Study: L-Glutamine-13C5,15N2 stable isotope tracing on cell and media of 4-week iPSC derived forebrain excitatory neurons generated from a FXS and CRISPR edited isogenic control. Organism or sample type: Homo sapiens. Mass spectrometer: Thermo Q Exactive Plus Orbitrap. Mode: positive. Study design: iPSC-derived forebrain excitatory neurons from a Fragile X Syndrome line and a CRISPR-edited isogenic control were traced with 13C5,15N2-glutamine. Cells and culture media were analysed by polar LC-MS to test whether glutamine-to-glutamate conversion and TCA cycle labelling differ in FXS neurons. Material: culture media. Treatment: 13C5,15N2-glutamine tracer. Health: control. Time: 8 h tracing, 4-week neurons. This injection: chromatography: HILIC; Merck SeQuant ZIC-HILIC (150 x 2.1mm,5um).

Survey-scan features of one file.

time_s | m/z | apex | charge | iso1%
189 | 228.146 | 5.9e4 | - | -
189 | 236.165 | 5.2e4 | - | -
189 | 185.129 | 4.9e4 | - | -
189 | 91.095 | 4.6e4 | - | -
189 | 238.180 | 4.6e4 | - | -
189 | 215.158 | 4.5e4 | - | -
190 | 80.025 | 7.9e5 | 1 | 12
190 | 79.026 | 1.1e5 | - | -
190 | 185.092 | 9.3e4 | - | -
190 | 146.060 | 8.0e4 | - | -
190 | 175.059 | 6.6e4 | - | -
190 | 79.045 | 5.4e4 | - | -
190 | 137.108 | 5.4e4 | - | -
190 | 195.113 | 3.9e4 | - | -
192 | 79.024 | 2.3e5 | - | -
192 | 71.074 | 1.0e5 | - | -
192 | 124.040 | 6.5e4 | - | -
192 | 79.028 | 6.1e4 | - | -
192 | 78.999 | 6.1e4 | - | -
192 | 119.061 | 5.5e4 | - | -
192 | 135.081 | 4.7e4 | - | -
192 | 297.243 | 4.3e4 | - | -
193 | 83.061 | 7.6e5 | - | -
193 | 97.040 | 1.3e5 | - | -
193 | 89.072 | 1.2e5 | - | -
193 | 114.128 | 1.0e5 | - | -
193 | 237.135 | 6.2e4 | - | -
193 | 983.275 | 5.7e4 | - | -
193 | 200.128 | 5.5e4 | - | -
193 | 135.117 | 4.0e4 | - | -
193 | 200.165 | 3.9e4 | - | -
195 | 176.038 | 4.7e5 | - | -
195 | 244.098 | 3.6e5 | 1 | 18
195 | 139.098 | 1.2e5 | - | -
195 | 138.055 | 1.1e5 | - | -
195 | 279.093 | 1.0e5 | - | -
195 | 141.077 | 6.7e4 | - | -
195 | 191.093 | 5.7e4 | - | -
195 | 178.086 | 5.4e4 | - | -
195 | 286.238 | 5.0e4 | - | -
195 | 309.227 | 4.9e4 | - | -
195 | 239.128 | 4.8e4 | - | -
196 | 175.098 | 1.1e5 | - | -
196 | 132.056 | 9.1e4 | - | -
196 | 168.090 | 6.7e4 | - | -
196 | 180.113 | 5.5e4 | - | -
196 | 131.090 | 4.9e4 | - | -
196 | 165.102 | 4.9e4 | - | -
198 | 197.104 | 6.1e4 | - | -
198 | 261.121 | 4.7e4 | - | -
199 | 126.103 | 8.0e4 | - | -
199 | 266.080 | 6.6e4 | - | -
199 | 268.177 | 5.9e4 | - | -
199 | 106.066 | 5.5e4 | - | -
199 | 78.956 | 5.2e4 | - | -
199 | 166.123 | 4.8e4 | - | -
199 | 326.280 | 4.7e4 | - | -
199 | 207.124 | 4.3e4 | - | -
201 | 170.093 | 1.9e5 | - | -
201 | 180.045 | 1.0e5 | - | -
201 | 182.093 | 7.6e4 | - | -
201 | 378.138 | 7.1e4 | - | -
201 | 140.071 | 7.1e4 | - | -
201 | 159.157 | 6.3e4 | - | -
201 | 370.140 | 5.1e4 | - | -
201 | 220.002 | 5.1e4 | - | -
202 | 148.043 | 2.2e5 | - | -
202 | 417.377 | 5.5e4 | - | -
202 | 265.092 | 5.3e4 | - | -
203 | 148.097 | 4.9e5 | - | -
203 | 143.082 | 2.2e5 | - | -
203 | 112.076 | 1.5e5 | - | -
203 | 246.157 | 8.8e4 | - | -
203 | 187.097 | 6.8e4 | - | -
203 | 216.124 | 6.8e4 | - | -
203 | 168.069 | 6.1e4 | - | -
203 | 154.990 | 5.3e4 | - | -
203 | 173.092 | 4.9e4 | - | -
203 | 156.991 | 4.7e4 | - | -
203 | 135.081 | 4.7e4 | - | -
203 | 107.086 | 4.3e4 | - | -
205 | 126.066 | 4.3e5 | - | -
205 | 102.092 | 4.2e5 | - | -
205 | 244.154 | 3.7e5 | - | -
205 | 264.100 | 1.2e5 | - | -
205 | 246.183 | 8.8e4 | - | -
205 | 457.129 | 5.3e4 | - | -
205 | 135.117 | 5.1e4 | - | -
205 | 142.098 | 4.9e4 | - | -
205 | 166.975 | 4.1e4 | - | -
206 | 90.092 | 8.0e5 | - | -
206 | 73.077 | 7.9e5 | - | -
206 | 226.119 | 3.4e5 | - | -
206 | 144.928 | 2.8e5 | - | -
206 | 120.102 | 2.5e5 | - | -
206 | 284.961 | 8.1e4 | - | -
206 | 250.093 | 7.8e4 | - | -
206 | 224.038 | 7.5e4 | - | -
206 | 162.113 | 7.2e4 | - | -
206 | 246.182 | 6.6e4 | - | -
206 | 131.082 | 6.0e4 | - | -
206 | 253.112 | 5.9e4 | - | -
206 | 184.108 | 5.4e4 | - | -
206 | 143.118 | 5.1e4 | - | -
206 | 125.038 | 5.0e4 | - | -
206 | 127.123 | 4.5e4 | - | -
206 | 178.108 | 4.2e4 | - | -
206 | 194.154 | 4.0e4 | - | -
208 | 109.076 | 1.8e5 | - | -
208 | 339.264 | 6.9e4 | - | -
208 | 191.029 | 5.3e4 | - | -
208 | 149.096 | 4.8e4 | - | -
208 | 164.107 | 4.7e4 | - | -
208 | 186.149 | 4.0e4 | - | -
208 | 234.149 | 3.7e4 | - | -
211 | 212.033 | 8.1e4 | - | -
211 | 234.918 | 6.3e4 | - | -
211 | 168.946 | 6.1e4 | - | -
211 | 111.044 | 4.5e4 | - | -
211 | 198.149 | 4.1e4 | - | -
212 | 252.109 | 4.8e5 | - | -
212 | 139.050 | 2.1e5 | - | -
212 | 356.157 | 1.5e5 | - | -
212 | 980.277 | 7.6e4 | - | -
212 | 155.093 | 4.6e4 | - | -
212 | 210.149 | 4.5e4 | - | -
212 | 259.190 | 4.3e4 | - | -
214 | 121.040 | 2.4e5 | - | -
214 | 160.043 | 7.0e4 | - | -
214 | 227.122 | 6.7e4 | - | -
214 | 204.124 | 4.8e4 | - | -
214 | 134.060 | 4.6e4 | - | -
214 | 167.107 | 4.1e4 | - | -
214 | 167.154 | 4.1e4 | - | -
214 | 142.061 | 3.9e4 | - | -
215 | 134.081 | 2.4e5 | - | -
215 | 158.081 | 1.3e5 | - | -
215 | 982.276 | 6.7e4 | - | -
215 | 369.428 | 5.3e4 | - | -
215 | 163.087 | 4.1e4 | - | -
216 | 90.092 | 8.3e5 | 1 | 5
216 | 245.158 | 7.7e4 | - | -
216 | 178.098 | 6.4e4 | - | -
216 | 237.164 | 4.2e4 | - | -
216 | 113.091 | 4.2e4 | - | -
216 | 200.128 | 3.8e4 | - | -
218 | 146.027 | 4.7e5 | - | -
218 | 170.081 | 3.5e5 | - | -
218 | 320.295 | 7.2e4 | - | -
218 | 267.065 | 6.4e4 | - | -
218 | 234.185 | 5.9e4 | - | -
218 | 150.066 | 5.4e4 | - | -
218 | 133.064 | 4.6e4 | - | -
218 | 105.070 | 4.4e4 | - | -
219 | 120.056 | 8.8e4 | - | -
219 | 133.080 | 5.9e4 | - | -
219 | 160.902 | 4.7e4 | - | -
219 | 84.064 | 3.8e4 | - | -
219 | 702.213 | 3.7e4 | - | -
219 | 164.070 | 3.3e4 | - | -
221 | 139.087 | 1.6e5 | - | -
221 | 176.092 | 1.0e5 | - | -
221 | 180.113 | 4.6e4 | - | -
221 | 227.085 | 4.4e4 | - | -
221 | 247.180 | 3.4e4 | - | -
222 | 294.254 | 7.2e4 | - | -
222 | 236.168 | 6.6e4 | - | -
222 | 146.118 | 5.5e4 | - | -
222 | 436.342 | 4.8e4 | - | -
222 | 215.158 | 4.4e4 | - | -
224 | 83.061 | 8.1e5 | - | -
224 | 113.071 | 3.5e5 | - | -
224 | 100.022 | 8.1e4 | - | -
224 | 244.264 | 6.6e4 | - | -
224 | 74.072 | 6.5e4 | - | -
224 | 238.108 | 6.2e4 | - | -
224 | 140.038 | 5.9e4 | - | -
224 | 206.067 | 5.7e4 | - | -
224 | 232.145 | 5.2e4 | - | -
224 | 182.081 | 4.6e4 | - | -
224 | 223.169 | 4.0e4 | - | -
225 | 94.066 | 1.6e5 | - | -
225 | 85.029 | 1.2e5 | - | -
225 | 135.117 | 5.7e4 | - | -
225 | 121.076 | 5.3e4 | - | -
225 | 127.062 | 4.4e4 | - | -
227 | 122.060 | 1.8e5 | - | -
227 | 172.112 | 6.1e4 | - | -
227 | 104.037 | 4.6e4 | - | -
227 | 233.152 | 4.3e4 | - | -
227 | 209.165 | 4.2e4 | - | -
228 | 208.002 | 1.1e5 | - | -
228 | 186.076 | 8.0e4 | - | -
228 | 261.110 | 6.5e4 | - | -
228 | 343.307 | 6.3e4 | - | -
228 | 225.196 | 4.1e4 | - | -
230 | 150.113 | 4.9e5 | - | -
230 | 209.103 | 7.0e4 | - | -
230 | 168.058 | 6.2e4 | - | -
230 | 185.201 | 5.9e4 | - | -
230 | 241.184 | 5.7e4 | - | -
230 | 141.077 | 5.2e4 | - | -
231 | 167.082 | 2.4e5 | - | -
231 | 368.425 | 2.1e5 | - | -
231 | 172.043 | 1.2e5 | - | -
231 | 340.259 | 9.5e4 | - | -
231 | 208.133 | 9.0e4 | - | -
231 | 208.170 | 6.4e4 | - | -
231 | 184.133 | 5.0e4 | - | -
231 | 167.118 | 4.6e4 | - | -
231 | 151.061 | 4.0e4 | - | -
232 | 153.066 | 8.0e4 | - | -
232 | 232.142 | 6.0e4 | - | -
234 | 73.077 | 6.3e5 | - | -
234 | 143.154 | 3.3e5 | - | -
234 | 550.629 | 9.1e4 | - | -
234 | 191.093 | 5.8e4 | - | -
235 | 90.092 | 7.9e5 | - | -
235 | 162.055 | 7.2e4 | - | -
235 | 311.269 | 5.8e4 | - | -
235 | 150.092 | 5.5e4 | - | -
235 | 232.170 | 4.9e4 | - | -
235 | 340.394 | 4.6e4 | - | -
235 | 209.154 | 4.3e4 | - | -
237 | 97.077 | 5.8e5 | - | -
237 | 286.064 | 8.1e4 | - | -
237 | 236.073 | 6.8e4 | - | -
237 | 164.038 | 5.7e4 | - | -
237 | 370.046 | 5.2e4 | - | -
237 | 229.155 | 4.4e4 | - | -
237 | 159.100 | 3.9e4 | - | -
238 | 154.123 | 9.5e4 | - | -
238 | 172.170 | 8.3e4 | - | -
238 | 142.098 | 5.0e4 | - | -
238 | 105.074 | 4.7e4 | - | -
238 | 238.180 | 4.2e4 | - | -
238 | 240.143 | 3.9e4 | - | -
238 | 172.147 | 3.5e4 | - | -
240 | 331.129 | 1.6e5 | - | -
240 | 193.109 | 6.5e4 | - | -
240 | 224.128 | 6.0e4 | - | -
240 | 127.050 | 5.7e4 | - | -
240 | 122.027 | 5.2e4 | - | -
240 | 181.097 | 5.0e4 | - | -
240 | 170.129 | 4.7e4 | - | -
240 | 192.138 | 4.7e4 | - | -
240 | 106.066 | 4.5e4 | - | -
240 | 239.128 | 4.2e4 | - | -
240 | 210.149 | 3.5e4 | - | -
241 | 453.343 | 6.7e4 | - | -
241 | 531.408 | 5.7e4 | - | -
241 | 96.056 | 5.5e4 | - | -
241 | 205.109 | 5.1e4 | - | -
241 | 201.160 | 4.9e4 | - | -
241 | 113.091 | 3.9e4 | - | -
243 | 405.199 | 1.2e5 | - | -
243 | 156.150 | 5.4e4 | - | -
243 | 182.081 | 3.5e4 | - | -
244 | 90.056 | 5.2e5 | - | -
244 | 269.100 | 1.4e5 | - | -
244 | 220.139 | 1.2e5 | - | -
244 | 220.093 | 9.8e4 | - | -
244 | 709.514 | 6.6e4 | - | -
244 | 184.073 | 5.3e4 | - | -
244 | 254.175 | 4.0e4 | - | -
245 | 88.022 | 5.2e5 | - | -
245 | 144.066 | 2.5e5 | - | -
245 | 241.979 | 1.7e5 | - | -
245 | 194.984 | 1.5e5 | - | -
245 | 133.076 | 3.9e4 | - | -
247 | 335.106 | 1.9e5 | - | -
247 | 417.073 | 1.1e5 | - | -
247 | 197.963 | 1.1e5 | - | -
247 | 182.118 | 5.6e4 | - | -
247 | 167.154 | 5.1e4 | - | -
247 | 132.121 | 4.2e4 | - | -
248 | 146.980 | 3.2e5 | - | -
248 | 391.284 | 1.1e5 | - | -
248 | 265.155 | 8.1e4 | - | -
250 | 134.027 | 8.2e5 | - | -
250 | 239.981 | 3.5e5 | - | -
250 | 192.986 | 2.6e5 | - | -
250 | 180.138 | 1.2e5 | - | -
250 | 138.034 | 7.3e4 | - | -
250 | 167.118 | 5.5e4 | - | -
250 | 173.092 | 4.9e4 | - | -
250 | 228.087 | 4.3e4 | - | -
250 | 105.070 | 3.9e4 | - | -
251 | 180.102 | 3.1e5 | - | -
251 | 220.084 | 9.8e4 | - | -
251 | 146.154 | 8.1e4 | - | -
251 | 94.046 | 6.9e4 | - | -
251 | 439.055 | 6.5e4 | - | -
251 | 200.237 | 5.5e4 | - | -
251 | 219.134 | 5.1e4 | - | -
251 | 178.086 | 4.9e4 | - | -
251 | 412.962 | 4.8e4 | - | -
251 | 215.158 | 4.8e4 | - | -
253 | 88.113 | 3.7e5 | - | -
253 | 121.076 | 5.1e4 | - | -
254 | 88.022 | 6.0e5 | - | -
254 | 98.024 | 1.1e5 | - | -
254 | 368.153 | 7.0e4 | - | -
254 | 140.107 | 6.5e4 | - | -
254 | 283.114 | 6.3e4 | - | -
254 | 103.076 | 6.1e4 | - | -
254 | 74.072 | 5.8e4 | - | -
254 | 100.022 | 4.3e4 | - | -
254 | 124.042 | 4.2e4 | - | -
254 | 191.093 | 4.0e4 | - | -
256 | 220.145 | 1.7e5 | - | -
256 | 106.033 | 8.8e4 | - | -
256 | 273.052 | 7.9e4 | - | -
256 | 286.310 | 6.5e4 | - | -
256 | 165.102 | 5.9e4 | - | -
256 | 339.264 | 5.5e4 | - | -
256 | 297.242 | 5.0e4 | - | -
256 | 81.071 | 4.9e4 | - | -
257 | 265.085 | 7.7e4 | - | -
257 | 309.227 | 6.5e4 | - | -
257 | 186.222 | 5.2e4 | - | -
257 | 126.128 | 4.8e4 | - | -
257 | 184.133 | 4.8e4 | - | -
257 | 228.123 | 4.7e4 | - | -
257 | 209.190 | 4.6e4 | - | -
258 | 242.112 | 8.6e4 | - | -
258 | 383.217 | 7.9e4 | - | -
258 | 187.144 | 6.8e4 | - | -
260 | 220.129 | 5.3e5 | - | -
260 | 251.070 | 3.6e5 | - | -
260 | 267.077 | 1.2e5 | - | -
260 | 149.092 | 1.2e5 | - | -
260 | 475.170 | 8.9e4 | - | -
260 | 189.123 | 6.7e4 | - | -
260 | 834.238 | 6.3e4 | - | -
260 | 140.126 | 5.3e4 | - | -
260 | 370.046 | 5.2e4 | - | -
260 | 298.096 | 5.2e4 | - | -
260 | 135.117 | 4.9e4 | - | -
260 | 210.149 | 4.9e4 | - | -
260 | 788.615 | 4.2e4 | - | -
261 | 166.050 | 1.5e5 | - | -
261 | 128.082 | 1.5e5 | - | -
261 | 98.023 | 1.1e5 | - | -
261 | 159.077 | 1.0e5 | - | -
261 | 447.214 | 8.3e4 | - | -
263 | 104.071 | 7.4e5 | - | -
263 | 88.113 | 4.1e5 | - | -
263 | 226.053 | 3.5e5 | - | -
263 | 483.193 | 1.9e5 | - | -
263 | 505.175 | 1.4e5 | - | -
263 | 132.066 | 1.3e5 | - | -
263 | 346.073 | 1.2e5 | - | -
263 | 227.085 | 1.1e5 | - | -
263 | 280.056 | 1.1e5 | - | -
263 | 73.085 | 9.5e4 | - | -
263 | 195.113 | 6.3e4 | - | -
263 | 285.181 | 6.2e4 | - | -
263 | 446.033 | 6.1e4 | - | -
263 | 290.269 | 5.8e4 | - | -
263 | 320.077 | 5.2e4 | - | -
263 | 214.180 | 4.6e4 | - | -
264 | 245.095 | 6.3e5 | 1 | 15
264 | 264.082 | 5.5e5 | - | -
264 | 290.123 | 2.9e5 | - | -
264 | 164.092 | 2.4e5 | - | -
264 | 174.113 | 1.6e5 | - | -
264 | 708.511 | 9.9e4 | - | -
264 | 242.113 | 9.3e4 | - | -
264 | 304.074 | 9.0e4 | - | -
264 | 170.097 | 8.1e4 | - | -
264 | 424.051 | 8.0e4 | - | -
264 | 171.146 | 5.9e4 | - | -
264 | 208.169 | 5.4e4 | - | -
264 | 327.106 | 4.3e4 | - | -
266 | 212.103 | 2.5e5 | - | -
266 | 179.064 | 2.4e5 | - | -
266 | 137.059 | 1.9e5 | - | -
266 | 72.045 | 9.4e4 | - | -
266 | 127.050 | 7.5e4 | - | -
266 | 226.180 | 7.1e4 | - | -
266 | 108.056 | 6.5e4 | - | -
266 | 312.105 | 5.8e4 | - | -
266 | 259.077 | 5.7e4 | - | -
266 | 115.050 | 5.6e4 | - | -
267 | 118.087 | 8.5e5 | - | -
267 | 90.055 | 7.4e5 | - | -
267 | 210.134 | 6.4e5 | 1 | 8
267 | 324.092 | 3.7e5 | - | -
267 | 246.114 | 2.7e5 | - | -
267 | 369.149 | 2.0e5 | - | -
267 | 188.038 | 1.0e5 | - | -
267 | 178.053 | 8.4e4 | - | -
267 | 246.127 | 7.9e4 | - | -
267 | 155.107 | 7.9e4 | - | -
267 | 191.179 | 7.8e4 | - | -
267 | 261.135 | 7.7e4 | - | -
267 | 196.097 | 7.3e4 | - | -
267 | 453.188 | 7.1e4 | - | -
267 | 469.196 | 6.6e4 | - | -
